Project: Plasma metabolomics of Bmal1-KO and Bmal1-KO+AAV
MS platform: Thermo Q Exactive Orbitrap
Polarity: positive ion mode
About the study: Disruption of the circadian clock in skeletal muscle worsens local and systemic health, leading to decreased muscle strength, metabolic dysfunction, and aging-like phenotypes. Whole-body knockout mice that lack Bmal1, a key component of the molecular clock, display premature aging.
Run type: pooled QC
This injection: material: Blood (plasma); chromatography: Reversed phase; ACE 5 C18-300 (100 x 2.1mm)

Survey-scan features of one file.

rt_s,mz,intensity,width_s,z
774,236.221,2.7e4,3,-
774,214.252,1.4e5,5,1
774,470.368,4.2e4,3,1
775,415.210,1.2e5,4,1
775,432.237,9.3e4,3,1
775,453.166,5.7e4,4,1
775,208.098,5.6e4,3,2
775,339.154,2.9e4,3,-
775,460.269,2.9e4,3,-
775,437.192,8.7e4,4,1
775,81.521,1.4e5,3,-
775,225.148,4.2e4,7,-
775,299.257,2.7e4,3,-
776,281.247,3.8e4,3,-
776,426.341,4.4e4,3,-
776,229.216,2.9e4,5,-
777,230.211,3.5e4,4,-
777,297.082,3.7e4,3,1
777,332.118,2.7e4,2,-
777,81.521,1.4e5,1,-
777,337.074,8.8e4,3,1
777,223.063,4.4e4,3,-
777,353.048,2.1e4,2,-
778,81.521,1.5e5,1,-
778,471.339,2.2e4,3,2
779,382.315,6.3e4,3,1
779,230.247,2.0e5,4,1
780,183.174,2.2e5,4,1
780,449.325,2.6e4,3,-
780,452.248,2.1e4,3,-
781,244.226,4.1e4,4,-
781,227.200,2.2e5,3,1
781,249.182,6.1e4,3,-
781,338.289,1.3e5,3,1
781,427.313,2.2e4,3,2
782,244.154,1.0e5,3,1
782,321.262,7.7e4,3,1
782,343.244,2.6e4,3,-
782,271.226,2.5e4,4,-
783,83.086,6.4e4,4,-
